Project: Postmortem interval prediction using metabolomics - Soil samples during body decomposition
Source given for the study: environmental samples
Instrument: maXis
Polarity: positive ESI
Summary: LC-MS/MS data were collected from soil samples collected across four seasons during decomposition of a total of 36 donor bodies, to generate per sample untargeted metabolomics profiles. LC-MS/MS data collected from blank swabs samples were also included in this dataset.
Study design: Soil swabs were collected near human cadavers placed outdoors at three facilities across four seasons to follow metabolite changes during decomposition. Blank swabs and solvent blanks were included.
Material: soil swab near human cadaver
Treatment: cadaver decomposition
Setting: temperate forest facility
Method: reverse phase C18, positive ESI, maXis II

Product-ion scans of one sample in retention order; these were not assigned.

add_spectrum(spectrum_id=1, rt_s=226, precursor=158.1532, mz=[88.076, 113.065, 117.086, 139.107], ab=[100, 60, 66, 55])

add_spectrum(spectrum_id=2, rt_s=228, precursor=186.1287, mz=[85.067, 93.035, 107.085, 119.963, 122.068, 127.096, 128.089, 141.097, 157.080, 161.100, 163.073, 163.118, 163.204, 164.111, 170.094, 178.991, 179.958, 181.117, 182.118], ab=[20, 30, 29, 18, 20, 13, 18, 16, 17, 28, 15, 100, 9, 17, 21, 21, 23, 23, 17])

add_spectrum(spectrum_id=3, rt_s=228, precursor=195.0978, mz=[131.087, 135.048, 159.118, 178.097, 179.068, 179.186, 195.096], ab=[17, 7, 26, 16, 15, 7, 100])

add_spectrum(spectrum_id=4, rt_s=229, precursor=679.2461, mz=[335.180, 337.104, 338.112, 365.133, 366.137], ab=[10, 50, 11, 100, 22])

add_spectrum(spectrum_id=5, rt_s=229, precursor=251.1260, mz=[93.077, 101.064, 133.955, 173.086, 188.036, 191.086, 200.111, 211.117, 217.072, 217.116, 230.054, 233.029, 233.160, 244.013, 247.089, 249.159, 251.125], ab=[10, 19, 11, 14, 13, 18, 14, 27, 15, 10, 11, 5, 12, 9, 14, 11, 100])

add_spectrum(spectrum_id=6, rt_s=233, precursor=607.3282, mz=[135.077, 149.060, 207.094, 220.156, 227.025, 242.139, 251.163, 267.104, 285.148, 288.053, 291.115, 295.156, 335.189, 337.074, 337.104, 347.037, 363.178, 365.079, 365.121, 365.150, 369.128, 375.109, 381.187, 388.991, 399.039, 403.190, 403.243, 408.063, 419.247, 443.168, 507.275, 570.218, 584.257, 605.192, 605.384, 607.331], ab=[3, 6, 3, 4, 3, 3, 3, 3, 3, 2, 4, 2, 3, 3, 3, 3, 3, 3, 8, 4, 3, 3, 3, 3, 3, 3, 3, 2, 3, 3, 3, 3, 3, 4, 4, 100])

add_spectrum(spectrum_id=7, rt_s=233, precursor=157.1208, mz=[85.083, 107.087, 117.995, 122.073, 125.072, 125.102, 126.999, 132.950, 143.115], ab=[18, 33, 35, 56, 39, 100, 32, 46, 51])

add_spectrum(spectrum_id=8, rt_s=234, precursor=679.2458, mz=[337.046, 337.100, 338.102, 365.064, 365.134, 366.135], ab=[5, 56, 9, 10, 100, 21])

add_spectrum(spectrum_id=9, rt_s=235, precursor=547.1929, mz=[233.078, 261.102, 309.133, 337.009, 337.103, 338.105, 392.199], ab=[15, 5, 6, 5, 100, 28, 4])

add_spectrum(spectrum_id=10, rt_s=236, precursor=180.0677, mz=[105.030, 106.032, 114.972, 121.105, 132.974, 149.116, 151.027, 153.073, 161.126, 163.145, 173.048, 180.068], ab=[100, 26, 24, 18, 21, 22, 23, 36, 16, 16, 22, 5])

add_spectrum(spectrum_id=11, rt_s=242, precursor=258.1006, mz=[81.072, 105.009, 105.032, 160.976, 160.993, 163.074, 164.078, 173.047, 178.930, 179.004, 179.106, 181.120, 189.034, 191.107, 192.049, 197.004, 209.042, 209.071, 215.025, 217.020, 223.160, 224.075, 225.062, 225.123, 233.038, 239.079, 239.134, 239.180, 240.124, 241.102, 241.136, 249.102, 250.973, 255.054, 256.270, 258.103], ab=[12, 16, 48, 14, 20, 32, 39, 15, 10, 34, 9, 10, 15, 9, 9, 32, 19, 24, 100, 10, 10, 14, 10, 13, 10, 9, 13, 9, 12, 11, 23, 12, 11, 12, 10, 56])

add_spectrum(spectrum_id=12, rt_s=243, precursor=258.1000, mz=[95.080, 97.065, 105.035, 129.077, 160.992, 163.075, 164.077, 173.050, 178.997, 181.118, 188.161, 191.048, 191.098, 193.007, 197.004, 197.123, 198.012, 209.071, 209.119, 214.951, 215.015, 227.088, 227.105, 227.129, 228.132, 239.115, 241.078, 241.186], ab=[23, 16, 28, 12, 32, 54, 100, 18, 35, 14, 11, 11, 48, 16, 38, 8, 13, 51, 17, 11, 55, 9, 12, 22, 32, 16, 15, 11])

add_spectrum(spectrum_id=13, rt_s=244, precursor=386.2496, mz=[105.031, 105.072, 125.054, 149.133, 151.072, 155.111, 175.096, 183.101, 189.107, 215.026, 237.075, 243.076, 245.117, 247.136, 251.103, 255.128, 258.041, 265.127, 268.094, 269.105, 285.069, 295.094, 297.095, 298.098, 299.085, 303.164, 304.196, 305.073, 311.064, 324.091, 350.179, 354.195, 370.256, 371.179, 376.165, 386.248], ab=[7, 6, 5, 7, 6, 4, 5, 7, 6, 5, 5, 5, 5, 4, 7, 6, 5, 5, 5, 11, 5, 5, 5, 4, 5, 5, 4, 5, 5, 6, 7, 6, 4, 6, 5, 100])

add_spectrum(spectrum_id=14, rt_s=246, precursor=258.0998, mz=[98.965, 105.033, 111.042, 117.041, 117.093, 118.093, 141.099, 160.990, 161.981, 163.076, 164.077, 171.025, 178.997, 180.018, 191.055, 192.066, 196.933, 197.011, 197.083, 197.985, 198.011, 198.106, 199.139, 207.060, 215.020, 216.024, 217.014, 219.017, 236.993, 237.052, 239.121, 240.110, 241.093, 258.097], ab=[5, 29, 5, 5, 24, 11, 9, 47, 7, 39, 27, 5, 43, 5, 21, 8, 7, 43, 6, 7, 7, 7, 5, 6, 100, 12, 7, 10, 5, 5, 11, 13, 6, 25])

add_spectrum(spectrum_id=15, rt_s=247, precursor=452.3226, mz=[170.154, 171.155, 452.321], ab=[100, 11, 41])

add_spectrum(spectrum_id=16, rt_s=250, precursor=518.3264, mz=[109.102, 143.104, 149.057, 165.116, 167.092, 189.127, 193.093, 195.058, 201.068, 229.913, 235.135, 238.955, 239.133, 245.129, 252.154, 261.119, 263.086, 277.042, 280.169, 287.169, 293.101, 306.174, 313.086, 317.194, 323.065, 337.103, 339.929, 342.247, 349.199, 361.406, 385.456, 419.216, 442.182, 499.271, 516.208, 518.326], ab=[3, 5, 3, 4, 3, 4, 4, 3, 3, 3, 4, 3, 4, 5, 4, 6, 4, 3, 4, 5, 4, 3, 5, 3, 3, 6, 3, 3, 6, 3, 3, 4, 3, 4, 4, 100])

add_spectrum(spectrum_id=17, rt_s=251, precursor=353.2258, mz=[95.045, 149.025, 218.071, 223.172, 235.140, 237.099, 241.094, 263.067, 275.086, 295.140, 301.175, 307.139, 313.058, 320.143, 329.155, 333.188, 335.192, 335.225, 338.161, 351.128, 351.203, 353.226], ab=[4, 4, 5, 3, 6, 5, 4, 2, 4, 4, 4, 6, 3, 4, 6, 6, 2, 5, 5, 8, 22, 100])

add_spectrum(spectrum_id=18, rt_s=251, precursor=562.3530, mz=[163.089, 201.111, 227.133, 229.036, 233.083, 259.088, 261.124, 267.104, 273.793, 275.075, 291.213, 295.180, 309.177, 320.172, 324.070, 325.201, 337.100, 339.084, 348.243, 353.218, 355.187, 363.180, 365.133, 368.242, 369.186, 393.205, 399.161, 400.164, 419.183, 427.200, 499.837, 542.378, 546.272, 559.172, 560.310, 562.356], ab=[1, 1, 2, 1, 1, 1, 2, 1, 1, 1, 1, 1, 1, 1, 1, 1, 10, 1, 1, 4, 1, 1, 2, 1, 1, 2, 1, 1, 1, 1, 2, 1, 2, 1, 1, 100])

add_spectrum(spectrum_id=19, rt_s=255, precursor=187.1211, mz=[106.044, 109.090, 110.110, 123.081, 126.068, 154.993, 155.089, 163.125, 169.129, 173.095, 174.125, 181.015, 181.947, 187.123], ab=[18, 8, 19, 12, 10, 18, 35, 14, 31, 13, 25, 14, 11, 100])

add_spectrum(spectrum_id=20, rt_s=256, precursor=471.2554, mz=[163.057, 165.097, 170.152, 177.093, 189.101, 193.063, 199.060, 209.050, 209.116, 225.022, 226.128, 227.055, 233.072, 233.110, 234.073, 247.080, 253.084, 259.092, 260.098, 261.076, 261.107, 262.077, 269.047, 285.120, 302.098, 303.096, 307.140, 317.145, 329.090, 336.178, 368.116, 427.063, 437.296, 455.241, 469.245, 471.261], ab=[9, 9, 12, 9, 10, 9, 7, 7, 6, 9, 6, 6, 41, 9, 9, 6, 9, 88, 15, 29, 97, 7, 7, 7, 6, 7, 9, 8, 6, 6, 8, 6, 8, 8, 9, 100])

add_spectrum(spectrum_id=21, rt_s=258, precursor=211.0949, mz=[105.031, 121.052, 149.058, 150.066, 176.067, 178.985, 193.824, 195.057], ab=[76, 12, 100, 28, 11, 11, 20, 13])

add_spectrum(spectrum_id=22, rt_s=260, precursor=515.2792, mz=[107.082, 135.116, 153.054, 159.101, 163.044, 170.151, 173.069, 175.092, 189.115, 193.119, 203.089, 211.103, 231.125, 234.044, 237.105, 252.211, 255.134, 261.028, 261.038, 277.222, 292.193, 305.188, 308.132, 311.058, 337.065, 355.169, 365.124, 418.911, 469.198, 477.224, 481.176, 496.261, 496.347, 511.263, 512.271, 513.272], ab=[93, 51, 48, 49, 46, 100, 73, 56, 56, 48, 82, 78, 52, 53, 54, 49, 58, 58, 86, 47, 45, 46, 58, 56, 58, 61, 58, 48, 54, 48, 69, 72, 51, 84, 96, 59])

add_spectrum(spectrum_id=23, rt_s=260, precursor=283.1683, mz=[107.015, 107.049, 133.066, 147.083, 171.137, 189.103, 189.125], ab=[4, 100, 7, 7, 7, 6, 32])

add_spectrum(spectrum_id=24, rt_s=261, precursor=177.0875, mz=[176.673, 177.027, 177.086, 177.124, 177.284], ab=[5, 9, 100, 8, 3])

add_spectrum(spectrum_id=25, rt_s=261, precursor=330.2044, mz=[149.059, 164.042, 164.107, 165.108, 330.205], ab=[11, 5, 100, 18, 52])

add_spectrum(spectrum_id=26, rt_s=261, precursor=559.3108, mz=[99.042, 150.068, 168.104, 201.075, 201.108, 206.183, 211.135, 213.159, 218.082, 218.205, 232.132, 233.075, 245.120, 261.113, 267.156, 279.030, 301.337, 308.085, 313.104, 313.197, 319.144, 333.132, 333.172, 337.091, 338.120, 347.173, 351.180, 351.212, 366.125, 375.177, 427.207, 436.317, 438.999, 485.243, 556.352, 559.308], ab=[6, 7, 8, 9, 7, 6, 15, 16, 6, 9, 8, 9, 6, 12, 7, 10, 6, 6, 8, 6, 7, 6, 7, 10, 8, 11, 6, 8, 17, 6, 7, 7, 7, 7, 7, 100])

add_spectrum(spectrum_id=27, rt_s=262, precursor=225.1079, mz=[95.084, 127.106, 136.084, 154.969, 165.039, 168.134, 191.148, 207.183, 209.141, 220.992, 225.107], ab=[10, 24, 16, 16, 17, 21, 16, 19, 31, 19, 100])

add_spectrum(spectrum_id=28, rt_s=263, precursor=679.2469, mz=[337.006, 337.102, 338.105, 365.132, 366.133, 367.144], ab=[5, 50, 14, 100, 23, 5])

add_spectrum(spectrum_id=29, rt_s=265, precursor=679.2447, mz=[337.102, 338.113, 351.206, 353.236, 365.135, 366.136, 367.144], ab=[62, 8, 5, 4, 100, 21, 4])

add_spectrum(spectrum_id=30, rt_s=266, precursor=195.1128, mz=[82.990, 89.054, 96.046, 100.988, 101.001, 135.030, 137.100, 139.049, 157.063], ab=[100, 7, 13, 4, 8, 5, 7, 47, 7])
